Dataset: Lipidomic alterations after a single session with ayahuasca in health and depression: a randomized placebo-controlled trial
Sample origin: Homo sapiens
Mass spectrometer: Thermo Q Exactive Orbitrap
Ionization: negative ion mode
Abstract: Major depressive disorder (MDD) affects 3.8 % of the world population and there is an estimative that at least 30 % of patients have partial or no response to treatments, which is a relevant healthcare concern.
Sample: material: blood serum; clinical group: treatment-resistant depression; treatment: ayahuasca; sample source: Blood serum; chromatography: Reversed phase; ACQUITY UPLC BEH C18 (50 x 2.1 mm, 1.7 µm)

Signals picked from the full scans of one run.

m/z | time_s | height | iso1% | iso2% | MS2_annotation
568.3527 | 636 | 5.2e5 | - | - |
490.8734 | 636 | 5.2e5 | - | - |
217.0391 | 637 | 9.6e5 | - | - |
406.2890 | 637 | 8.1e5 | - | - |
216.9920 | 637 | 5.5e5 | - | - |
453.2889 | 637 | 5.3e5 | - | - |
291.0077 | 637 | 4.7e5 | - | - |
565.3781 | 638 | 2.3e6 | - | - |
837.3264 | 638 | 6.6e5 | - | - |
675.5207 | 638 | 6.0e5 | 37 | - |
749.3304 | 638 | 5.0e5 | - | - |
381.0092 | 639 | 5.5e6 | - | - |
690.3380 | 639 | 2.7e6 | 64 | 31 |
352.9291 | 639 | 2.6e6 | 10 | - |
519.2791 | 639 | 2.1e6 | - | - |
314.9279 | 639 | 2.0e6 | - | - |
665.3171 | 639 | 1.9e6 | 39 | - |
819.5958 | 639 | 1.1e6 | - | - |
434.9321 | 639 | 8.9e5 | - | - |
451.4522 | 639 | 6.7e5 | 31 | - |
358.9459 | 639 | 5.9e5 | - | - |
465.2799 | 639 | 5.6e5 | - | - |
611.3650 | 639 | 5.2e5 | 50 | - |
627.3422 | 640 | 3.1e6 | 53 | 31 |
741.3355 | 640 | 1.1e6 | 57 | - |
215.0050 | 640 | 2.7e6 | - | - |
605.4799 | 640 | 2.3e6 | 41 | 12 |
551.3628 | 640 | 4.6e5 | - | - |
663.3196 | 641 | 3.0e6 | 54 | - |
687.3639 | 642 | 9.2e6 | 57 | 27 |
818.5922 | 642 | 2.1e6 | - | - |
318.9954 | 642 | 7.3e5 | - | - |
520.2817 | 642 | 7.1e5 | - | - |
674.3496 | 642 | 4.8e5 | 51 | - |
299.0808 | 642 | 1.8e6 | - | - |
167.0201 | 642 | 1.7e6 | - | - |
274.9717 | 642 | 1.4e6 | - | - |
747.3310 | 642 | 1.4e6 | 56 | - |
566.3804 | 642 | 1.0e6 | - | - |
400.9986 | 642 | 8.4e5 | - | - |
375.9958 | 642 | 5.4e5 | - | - |
299.0061 | 643 | 1.3e7 | 10 | - |
143.0211 | 643 | 6.4e5 | - | - |
547.3126 | 643 | 5.9e5 | - | - |
250.9815 | 643 | 5.6e5 | - | - |
574.9654 | 643 | 5.0e5 | - | - |
762.5082 | 643 | 4.9e5 | - | - |
219.0070 | 644 | 1.1e6 | - | - |
900.5947 | 644 | 5.2e5 | - | - |
456.9955 | 645 | 1.9e6 | - | - |
651.5208 | 645 | 1.1e6 | 43 | - |
633.6191 | 645 | 1.1e6 | 63 | - |
465.4675 | 645 | 7.0e5 | - | - |
336.9643 | 645 | 5.8e5 | - | - |
374.9922 | 645 | 4.4e6 | - | - |
395.3894 | 645 | 7.9e5 | 36 | - |
705.6762 | 645 | 5.1e5 | - | - |
270.9261 | 646 | 9.5e5 | - | - |
137.0275 | 646 | 8.5e5 | - | - |
677.5361 | 647 | 1.1e6 | 46 | - |
509.3567 | 647 | 5.4e5 | - | - |
382.0126 | 647 | 6.9e5 | - | - |
353.0136 | 648 | 7.7e5 | - | - |
141.0231 | 648 | 5.0e5 | - | - |
228.0402 | 650 | 6.8e5 | - | - |
223.0200 | 651 | 3.4e6 | - | - |
305.0232 | 651 | 2.6e6 | - | - |
463.0125 | 651 | 1.9e6 | - | - |
390.3126 | 651 | 1.2e6 | - | - |
387.0262 | 651 | 1.1e6 | - | - |
409.4050 | 651 | 6.7e5 | - | - |
356.9750 | 651 | 5.2e5 | - | - |
229.0380 | 651 | 4.7e5 | - | - |
628.5236 | 651 | 4.6e5 | - | - |
627.5209 | 652 | 6.8e5 | - | - |
418.9132 | 652 | 6.5e5 | - | - |
216.9945 | 652 | 5.6e5 | - | - |
738.5084 | 652 | 5.4e5 | - | - |
623.5733 | 652 | 4.6e5 | - | - |
653.5365 | 652 | 1.3e6 | 38 | - |
137.0275 | 652 | 8.6e5 | - | - |
545.0154 | 652 | 6.4e5 | - | - |
675.6659 | 653 | 1.2e6 | - | - |
679.5522 | 653 | 9.5e5 | 55 | - |
493.4990 | 653 | 7.7e5 | 40 | - |
538.9986 | 653 | 6.8e5 | - | - |
239.0596 | 655 | 6.1e5 | - | - |
676.6695 | 656 | 5.4e5 | - | - |
507.5142 | 657 | 8.1e5 | - | - |
529.4628 | 657 | 5.0e5 | - | - |
220.1787 | 658 | 7.5e5 | - | - |
379.2524 | 658 | 6.9e5 | - | - |
655.5521 | 659 | 7.7e5 | 55 | - |
351.2209 | 659 | 5.0e5 | - | - |
437.4364 | 660 | 5.4e5 | - | - |
627.5598 | 660 | 4.5e5 | - | - |
651.6051 | 660 | 1.2e6 | 45 | - | C40H79N2O4-
423.4210 | 660 | 8.6e5 | - | - |
706.6356 | 660 | 5.5e5 | - | - |
949.8549 | 660 | 5.4e5 | 74 | - |
